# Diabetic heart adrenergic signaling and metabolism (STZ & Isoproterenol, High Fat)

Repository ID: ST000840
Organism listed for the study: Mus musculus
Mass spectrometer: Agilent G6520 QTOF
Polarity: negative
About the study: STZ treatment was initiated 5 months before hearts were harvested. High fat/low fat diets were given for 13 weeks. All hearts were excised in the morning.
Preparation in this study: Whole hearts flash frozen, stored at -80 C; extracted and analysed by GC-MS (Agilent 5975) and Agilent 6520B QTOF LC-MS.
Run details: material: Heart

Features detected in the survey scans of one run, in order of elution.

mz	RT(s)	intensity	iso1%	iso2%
451.284	1015	9.0e2	-	-
276.207	1015	8.1e2	-	-
675.329	1015	7.5e2	-	-
548.262	1015	7.2e2	-	-
556.307	1015	7.1e2	-	-
465.232	1016	1.2e3	-	-
196.982	1016	1.1e3	-	-
445.233	1016	9.1e2	-	-
547.282	1016	8.8e2	-	-
511.275	1016	7.3e2	-	-
458.201	1017	1.0e3	-	-
401.179	1017	8.1e2	-	-
372.113	1017	7.7e2	-	-
591.290	1017	7.6e2	-	-
230.903	1017	7.0e2	-	-
431.253	1018	9.5e2	-	-
333.157	1018	8.8e2	-	-
516.265	1019	1.1e3	-	-
283.248	1019	9.2e2	-	-
458.209	1019	8.1e2	-	-
499.256	1020	1.3e3	-	-
211.068	1020	1.1e3	-	-
402.981	1020	1.0e3	-	-
365.872	1020	8.7e2	-	-
527.252	1020	8.1e2	-	-
417.243	1020	7.9e2	-	-
316.046	1021	1.2e3	-	-
276.040	1021	9.5e2	-	-
346.074	1021	8.9e2	-	-
1009.962	1021	7.7e2	-	-
506.279	1022	9.1e2	-	-
579.304	1022	7.5e2	-	-
259.963	1022	7.1e2	-	-
257.910	1023	1.2e3	-	-
514.263	1023	1.1e3	-	-
161.831	1023	9.9e2	-	-
248.959	1023	7.6e2	-	-
289.051	1024	9.0e2	-	-
367.053	1024	9.0e2	-	-
223.990	1024	7.8e2	-	-
527.261	1024	7.8e2	-	-
331.082	1025	1.1e3	-	-
493.288	1025	9.1e2	-	-
663.313	1025	7.5e2	-	-
479.241	1025	7.4e2	-	-
288.049	1025	7.0e2	-	-
671.306	1026	1.1e3	-	-
391.232	1026	9.6e2	-	-
294.877	1026	8.5e2	-	-
233.034	1027	1.3e3	-	-
390.109	1027	9.4e2	-	-
500.239	1027	8.4e2	-	-
431.259	1027	7.7e2	-	-
545.267	1027	7.5e2	-	-
418.211	1028	1.2e3	-	-
328.942	1028	9.2e2	-	-
291.079	1028	7.8e2	-	-
460.214	1029	1.3e3	-	-
485.242	1029	9.6e2	-	-
288.052	1030	9.6e2	-	-
699.342	1030	8.0e2	-	-
436.259	1030	8.0e2	-	-
502.238	1031	1.3e3	-	-
565.259	1031	9.8e2	-	-
271.087	1031	7.8e2	-	-
518.260	1031	7.8e2	-	-
360.123	1031	7.8e2	-	-
177.019	1031	7.0e2	-	-
312.886	1032	1.0e3	-	-
304.155	1032	9.2e2	-	-
464.253	1033	1.1e3	-	-
663.326	1033	8.9e2	-	-
260.906	1033	7.4e2	-	-
492.297	1034	1.0e3	-	-
195.020	1034	9.5e2	-	-
639.299	1034	8.3e2	-	-
304.050	1034	8.3e2	-	-
531.270	1035	1.2e3	-	-
451.284	1035	8.6e2	-	-
389.248	1035	7.2e2	-	-
543.262	1036	8.8e2	-	-
527.251	1036	8.1e2	-	-
675.328	1036	7.5e2	-	-
532.292	1037	1.3e3	-	-
465.223	1037	1.1e3	-	-
431.161	1037	9.6e2	-	-
404.209	1037	9.6e2	-	-
514.262	1037	9.1e2	-	-
409.261	1037	8.7e2	-	-
474.240	1038	1.1e3	-	-
591.297	1038	9.4e2	-	-
458.204	1038	7.8e2	-	-
365.209	1040	1.3e3	-	-
445.240	1040	1.2e3	-	-
331.085	1040	1.1e3	-	-
289.054	1040	1.0e3	-	-
671.301	1040	9.1e2	-	-
293.875	1041	1.3e3	-	-
418.211	1041	1.0e3	-	-
643.332	1041	8.8e2	-	-
